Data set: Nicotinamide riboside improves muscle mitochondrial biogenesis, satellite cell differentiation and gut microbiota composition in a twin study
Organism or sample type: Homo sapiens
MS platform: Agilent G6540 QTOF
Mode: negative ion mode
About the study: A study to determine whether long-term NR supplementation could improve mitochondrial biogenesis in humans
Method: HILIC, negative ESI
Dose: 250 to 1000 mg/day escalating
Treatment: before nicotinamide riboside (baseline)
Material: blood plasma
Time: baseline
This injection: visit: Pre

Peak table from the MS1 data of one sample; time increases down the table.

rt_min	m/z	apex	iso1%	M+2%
9.42	118.993	9.4e2	-	-
9.42	368.992	8.9e2	-	-
9.42	554.998	8.5e2	-	-
9.43	374.990	1.0e3	-	-
9.43	376.988	9.3e2	-	-
9.43	470.995	8.4e2	-	-
9.44	314.990	1.2e3	-	-
9.44	602.995	8.3e2	-	-
9.44	321.000	8.2e2	-	-
9.46	256.988	8.4e2	-	-
9.47	624.995	8.3e2	-	-
9.49	391.001	1.0e3	-	-
9.49	396.993	9.4e2	-	-
9.50	490.996	9.6e2	-	-
9.51	510.999	1.0e3	-	-
9.51	542.996	8.2e2	-	-
9.51	352.986	8.1e2	-	-
9.52	528.997	9.0e2	-	-
9.52	593.003	8.4e2	-	-
9.52	438.995	8.4e2	-	-
9.53	244.987	1.2e3	-	-
9.53	336.991	9.0e2	-	-
9.53	342.990	8.9e2	-	-
9.53	714.999	8.1e2	-	-
9.54	477.000	1.1e3	-	-
9.54	440.994	9.9e2	-	-
9.55	414.999	9.2e2	-	-
9.56	406.995	1.1e3	-	-
9.57	430.999	8.6e2	-	-
9.57	522.997	8.6e2	-	-
9.58	356.996	1.3e3	-	-
9.58	424.992	9.0e2	-	-
9.59	418.998	1.1e3	-	-
9.59	408.994	1.1e3	-	-
9.59	455.001	8.1e2	-	-
9.60	781.007	9.3e2	-	-
9.62	468.996	9.4e2	-	-
9.62	312.992	8.8e2	-	-
9.63	341.000	8.6e2	-	-
9.64	296.998	8.8e2	-	-
9.64	422.996	8.5e2	-	-
9.67	738.998	8.1e2	-	-
9.68	244.987	1.2e3	-	-
9.68	336.992	8.5e2	-	-
9.69	358.995	1.1e3	-	-
9.70	374.992	1.1e3	-	-
9.72	324.991	1.1e3	-	-
9.72	288.993	8.5e2	-	-
9.73	528.995	9.4e2	-	-
9.73	473.004	8.2e2	-	-
9.74	582.996	9.9e2	-	-
9.74	472.997	8.2e2	-	-
9.75	500.997	9.4e2	-	-
9.75	256.987	8.9e2	-	-
9.75	482.994	8.4e2	-	-
9.76	268.987	9.3e2	-	-
9.76	621.001	8.5e2	-	-
9.79	404.998	8.6e2	-	-
9.79	354.986	8.4e2	-	-
9.79	344.993	8.1e2	-	-
9.79	228.994	8.1e2	-	-
9.80	378.998	9.3e2	-	-
9.80	338.995	9.2e2	-	-
9.80	566.997	8.6e2	-	-
9.81	356.992	9.4e2	-	-
9.81	492.996	8.8e2	-	-
9.81	560.999	8.5e2	-	-
9.82	342.999	8.5e2	-	-
9.82	741.000	8.1e2	-	-
9.83	600.997	8.1e2	-	-
9.85	326.991	1.1e3	-	-
9.85	256.986	9.7e2	-	-
9.86	294.984	1.0e3	-	-
9.87	324.993	1.1e3	-	-
9.87	440.997	9.9e2	-	-
9.88	244.987	1.1e3	-	-
9.88	540.995	8.6e2	-	-
9.88	527.001	8.2e2	-	-
9.89	436.994	8.2e2	-	-
9.90	300.994	9.1e2	-	-
9.91	318.987	1.1e3	-	-
9.91	268.988	1.1e3	-	-
9.91	418.996	8.9e2	-	-
9.91	616.996	8.3e2	-	-
9.94	390.996	9.8e2	-	-
9.94	394.994	8.9e2	-	-
9.94	569.000	8.1e2	-	-
9.95	564.997	9.6e2	-	-
9.96	388.999	8.5e2	-	-
9.96	472.998	8.3e2	-	-
9.97	376.989	1.2e3	-	-
9.97	432.996	9.7e2	-	-
9.97	438.998	8.6e2	-	-
9.97	434.991	8.3e2	-	-
9.99	534.995	8.2e2	-	-
10.00	454.992	8.4e2	-	-
10.01	374.992	1.0e3	-	-
10.01	342.990	8.3e2	-	-
10.02	318.986	9.6e2	-	-
10.02	614.999	8.5e2	-	-
10.02	468.994	8.3e2	-	-
10.03	302.993	8.8e2	-	-
10.03	729.008	8.7e2	-	-
10.04	598.998	8.5e2	-	-
10.04	546.995	8.1e2	-	-
10.04	256.985	8.1e2	-	-
10.05	294.983	9.5e2	-	-
10.05	567.007	8.9e2	-	-
10.05	517.001	8.6e2	-	-
10.05	292.987	8.2e2	-	-
10.06	587.003	8.2e2	-	-
10.06	520.992	8.2e2	-	-
10.07	490.995	8.7e2	-	-
10.08	504.998	8.8e2	-	-
10.08	452.995	8.4e2	-	-
10.08	392.992	8.3e2	-	-
10.09	338.990	8.6e2	-	-
10.09	636.998	8.3e2	-	-
10.10	244.985	9.8e2	-	-
10.10	619.000	8.2e2	-	-
10.11	492.998	1.0e3	-	-
10.11	450.993	9.2e2	-	-
10.13	350.993	1.1e3	-	-
10.13	341.002	8.3e2	-	-
10.13	565.001	8.3e2	-	-
10.13	348.994	8.1e2	-	-
10.14	396.997	1.1e3	-	-
10.15	561.006	8.7e2	-	-
10.16	294.987	1.1e3	-	-
10.16	518.997	8.1e2	-	-
10.19	322.996	8.4e2	-	-
10.20	432.994	9.2e2	-	-
10.22	508.997	8.5e2	-	-
10.22	466.998	8.1e2	-	-
10.23	382.997	8.6e2	-	-
10.24	294.992	8.8e2	-	-
10.24	751.010	8.5e2	-	-
10.25	344.994	8.6e2	-	-
10.25	522.996	8.5e2	-	-
10.27	571.003	9.1e2	-	-
10.27	703.002	8.9e2	-	-
10.28	180.974	1.0e3	-	-
10.28	376.989	9.4e2	-	-
10.28	655.007	8.6e2	-	-
10.28	463.004	8.5e2	-	-
10.28	268.988	8.2e2	-	-
10.31	339.000	8.7e2	-	-
10.33	356.994	1.1e3	-	-
10.34	324.993	1.1e3	-	-
10.34	390.999	1.0e3	-	-
10.34	452.998	9.8e2	-	-
10.34	525.001	8.3e2	-	-
10.35	368.990	9.8e2	-	-
10.35	500.997	8.8e2	-	-
10.36	434.990	8.6e2	-	-
10.37	423.000	8.8e2	-	-
10.38	484.996	8.9e2	-	-
10.38	506.997	8.6e2	-	-
10.38	616.994	8.3e2	-	-
10.39	226.995	1.1e3	-	-
10.39	490.995	1.0e3	-	-
10.39	400.994	9.1e2	-	-
10.39	338.994	8.4e2	-	-
10.39	537.001	8.4e2	-	-
10.40	456.995	9.4e2	-	-
10.42	336.991	9.4e2	-	-
10.42	381.001	8.8e2	-	-
10.42	746.995	8.1e2	-	-
10.44	389.001	9.2e2	-	-
10.44	549.004	9.0e2	-	-
10.45	264.995	1.0e3	-	-
10.45	386.994	8.4e2	-	-
10.45	564.993	8.4e2	-	-
10.46	432.997	9.6e2	-	-
10.46	650.993	8.8e2	-	-
10.47	472.991	1.0e3	-	-
10.47	341.002	9.5e2	-	-
10.48	372.988	8.9e2	-	-
10.48	500.991	8.5e2	-	-
10.49	344.992	9.3e2	-	-
10.51	230.988	9.7e2	-	-
10.51	384.993	8.4e2	-	-
10.51	420.996	8.3e2	-	-
10.52	362.993	8.8e2	-	-
10.54	488.995	8.7e2	-	-
10.54	154.974	8.5e2	-	-
10.55	262.993	8.1e2	-	-
10.56	226.991	1.0e3	-	-
10.56	423.005	8.4e2	-	-
10.58	558.997	9.5e2	-	-
10.58	452.998	8.4e2	-	-
10.58	585.000	8.2e2	-	-
10.59	180.974	1.1e3	-	-
10.59	466.992	8.5e2	-	-
10.60	568.998	8.7e2	-	-
10.60	340.994	8.5e2	-	-
10.61	634.996	1.0e3	-	-
10.61	368.996	8.8e2	-	-
10.63	388.996	8.9e2	-	-
10.63	470.995	8.4e2	-	-
